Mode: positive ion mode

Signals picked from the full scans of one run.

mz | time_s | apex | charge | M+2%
650.665 | 947 | 1.3e2 | - | -
574.546 | 947 | 1.3e2 | - | -
577.567 | 948 | 1.0e2 | - | -
580.591 | 949 | 2.2e2 | - | -
563.553 | 949 | 1.0e2 | - | -
610.625 | 949 | 1.4e2 | - | -
534.507 | 949 | 1.3e2 | - | -
538.551 | 950 | 1.9e2 | - | -
568.585 | 950 | 2.0e2 | - | -
550.546 | 950 | 2.0e2 | - | -
578.568 | 951 | 2.2e2 | - | -
608.615 | 951 | 1.9e2 | - | -
596.609 | 951 | 1.3e2 | - | -
498.512 | 951 | 9.9e1 | - | -
582.596 | 952 | 1.4e2 | - | -
595.608 | 952 | 1.1e2 | - | -
565.556 | 952 | 1.1e2 | - | -
624.641 | 952 | 1.5e2 | - | -
588.568 | 953 | 1.5e2 | - | -
630.609 | 953 | 1.3e2 | - | -
638.656 | 953 | 1.2e2 | - | -
567.567 | 953 | 1.1e2 | - | -
566.575 | 954 | 2.4e2 | - | -
620.622 | 954 | 1.7e2 | - | -
526.538 | 955 | 1.3e2 | - | -
562.543 | 955 | 1.8e2 | - | -
632.624 | 955 | 1.5e2 | - | -
604.590 | 956 | 2.0e2 | - | -
538.544 | 956 | 1.9e2 | - | -
590.578 | 956 | 2.0e2 | - | -
622.637 | 956 | 1.8e2 | - | -
580.592 | 957 | 2.3e2 | - | -
550.547 | 957 | 2.0e2 | - | -
664.679 | 957 | 1.0e2 | - | -
563.542 | 957 | 9.9e1 | - | -
607.611 | 957 | 1.1e2 | - | -
512.530 | 958 | 1.1e2 | - | -
634.632 | 958 | 1.6e2 | - | -
662.659 | 958 | 1.2e2 | - | -
579.562 | 958 | 1.1e2 | - | -
678.684 | 958 | 9.9e1 | - | -
552.561 | 959 | 2.2e2 | - | -
618.604 | 959 | 1.8e2 | - | -
616.586 | 959 | 1.4e2 | - | -
658.640 | 959 | 1.1e2 | - | -
676.689 | 959 | 1.1e2 | - | -
606.607 | 960 | 2.2e2 | - | -
508.498 | 960 | 1.0e2 | - | -
592.591 | 960 | 2.4e2 | - | -
538.538 | 960 | 1.9e2 | - | -
576.558 | 961 | 2.0e2 | - | -
550.540 | 961 | 1.8e2 | - | -
608.620 | 961 | 1.8e2 | - | -
560.524 | 961 | 1.2e2 | - | -
567.577 | 961 | 1.2e2 | - | -
310.315 | 961 | 3.4e2 | - | -
620.618 | 962 | 2.1e2 | - | -
630.598 | 962 | 1.3e2 | - | -
602.575 | 962 | 1.3e2 | - | -
580.586 | 963 | 2.3e2 | - | -
582.597 | 963 | 1.8e2 | - | -
664.675 | 963 | 1.3e2 | - | -
593.594 | 963 | 1.3e2 | - | -
622.633 | 963 | 1.7e2 | - | -
184.992 | 963 | 1.2e2 | - | -
591.588 | 963 | 1.1e2 | - | -
666.697 | 963 | 9.9e1 | - | -
567.580 | 964 | 1.1e2 | - | -
538.544 | 964 | 1.8e2 | - | -
618.613 | 965 | 1.8e2 | - | -
636.655 | 965 | 1.7e2 | - | -
540.561 | 966 | 1.3e2 | - | -
594.608 | 967 | 2.2e2 | - | -
564.555 | 967 | 2.2e2 | - | -
596.605 | 968 | 1.5e2 | - | -
548.527 | 968 | 1.4e2 | - | -
534.518 | 968 | 1.2e2 | - | -
620.625 | 968 | 2.0e2 | - | -
552.555 | 969 | 1.9e2 | - | -
576.562 | 969 | 1.6e2 | - | -
536.522 | 969 | 1.6e2 | - | -
630.595 | 969 | 1.2e2 | - | -
512.518 | 969 | 1.1e2 | - | -
578.576 | 970 | 2.5e2 | - | -
550.546 | 970 | 1.7e2 | - | -
648.652 | 970 | 1.6e2 | - | -
522.514 | 970 | 1.2e2 | - | -
664.678 | 970 | 1.2e2 | - | -
336.331 | 970 | 1.3e2 | - | -
524.525 | 971 | 1.6e2 | - | -
144.988 | 971 | 1.1e2 | - | -
578.573 | 972 | 2.1e2 | - | -
624.642 | 972 | 1.4e2 | - | -
634.633 | 972 | 1.9e2 | - | -
522.521 | 972 | 1.1e2 | - | -
609.619 | 973 | 1.1e2 | - | -
590.570 | 973 | 1.8e2 | - | -
568.589 | 974 | 1.8e2 | - | -
562.545 | 974 | 1.5e2 | - | -
595.611 | 974 | 1.0e2 | - | -
577.558 | 974 | 9.9e1 | - | -
646.630 | 974 | 1.4e2 | 1 | -
622.634 | 975 | 1.8e2 | - | -
538.540 | 975 | 1.7e2 | 1 | -
594.606 | 975 | 2.2e2 | - | -
636.655 | 975 | 1.5e2 | - | -
564.562 | 976 | 2.0e2 | - | -
596.612 | 976 | 1.6e2 | - | -
606.596 | 976 | 2.0e2 | - | -
552.554 | 976 | 1.9e2 | - | -
226.957 | 976 | 1.2e2 | - | -
664.684 | 976 | 1.2e2 | - | -
522.505 | 976 | 1.0e2 | - | -
616.589 | 977 | 1.4e2 | - | -
568.581 | 978 | 2.0e2 | - | -
582.598 | 978 | 1.6e2 | - | -
648.646 | 978 | 1.5e2 | - | -
406.340 | 978 | 1.0e2 | - | -
634.635 | 979 | 1.9e2 | - | -
610.621 | 979 | 1.4e2 | - | -
592.588 | 979 | 2.2e2 | - | -
646.640 | 979 | 1.4e2 | - | -
619.589 | 979 | 1.1e2 | - | -
650.667 | 980 | 1.4e2 | - | -
580.588 | 980 | 2.4e2 | - | -
512.522 | 980 | 1.0e2 | - | -
526.540 | 981 | 1.1e2 | - | -
607.611 | 981 | 1.2e2 | - | -
562.541 | 982 | 1.5e2 | - | -
578.571 | 983 | 1.9e2 | - | -
602.580 | 983 | 1.2e2 | - | -
144.987 | 983 | 1.2e2 | - | -
576.553 | 983 | 1.6e2 | - | -
676.690 | 983 | 1.1e2 | - | -
620.619 | 984 | 2.1e2 | - | -
646.630 | 984 | 1.4e2 | - | -
593.590 | 985 | 1.2e2 | - | -
607.592 | 985 | 1.1e2 | - | -
568.584 | 985 | 1.6e2 | - | -
636.640 | 987 | 1.4e2 | - | -
524.529 | 987 | 1.4e2 | - | -
644.620 | 987 | 1.2e2 | - | -
605.577 | 987 | 1.0e2 | - | -
101.073 | 988 | 2.8e2 | - | -
622.635 | 988 | 1.8e2 | - | -
564.557 | 988 | 1.8e2 | - | -
648.645 | 989 | 1.5e2 | - | -
560.529 | 989 | 1.0e2 | - | -
636.652 | 989 | 1.6e2 | - | -
538.533 | 989 | 1.5e2 | 1 | -
608.617 | 990 | 1.9e2 | - | -
565.567 | 990 | 1.1e2 | - | -
624.643 | 991 | 1.4e2 | - | -
618.604 | 991 | 1.9e2 | - | -
554.573 | 991 | 1.5e2 | - | -
534.512 | 991 | 1.0e2 | - | -
576.549 | 992 | 1.6e2 | - | -
646.632 | 992 | 1.4e2 | - | -
628.590 | 992 | 1.1e2 | - | -
605.582 | 992 | 1.0e2 | - | -
567.564 | 993 | 1.1e2 | - | -
582.606 | 994 | 1.6e2 | - | -
552.558 | 994 | 1.5e2 | - | -
592.586 | 994 | 1.9e2 | - | -
602.572 | 995 | 1.1e2 | - | -
568.585 | 995 | 1.7e2 | - | -
650.649 | 995 | 1.3e2 | - | -
430.921 | 995 | 1.0e2 | - | -
648.653 | 996 | 1.6e2 | - | -
522.508 | 996 | 1.1e2 | - | -
226.957 | 997 | 1.9e2 | - | -
596.614 | 997 | 1.6e2 | - | -
554.566 | 997 | 1.3e2 | - | -
632.611 | 997 | 1.6e2 | - | -
548.526 | 997 | 1.2e2 | - | -
581.599 | 997 | 9.8e1 | - | -
593.589 | 998 | 1.2e2 | - | -
536.517 | 998 | 1.1e2 | - | -
524.521 | 998 | 1.1e2 | - | -
576.551 | 999 | 1.4e2 | - | -
415.276 | 999 | 1.0e2 | - | -
414.279 | 1000 | 5.4e2 | - | -
391.290 | 1000 | 4.8e2 | - | -
803.558 | 1000 | 3.3e2 | 1 | -
526.528 | 1000 | 1.0e2 | - | -
644.618 | 1000 | 1.0e2 | - | -
393.306 | 1001 | 4.5e2 | 1 | -
550.536 | 1001 | 1.4e2 | - | -
590.578 | 1001 | 1.6e2 | - | -
616.575 | 1001 | 1.4e2 | - | -
578.564 | 1002 | 1.6e2 | - | -
610.627 | 1002 | 1.5e2 | - | -
554.561 | 1003 | 1.3e2 | - | -
658.641 | 1003 | 1.1e2 | - | -
595.596 | 1003 | 1.0e2 | - | -
605.590 | 1004 | 1.2e2 | - | -
620.610 | 1004 | 1.9e2 | - | -
552.554 | 1004 | 1.6e2 | - | -
593.582 | 1006 | 1.3e2 | - | -
550.549 | 1006 | 1.5e2 | - | -
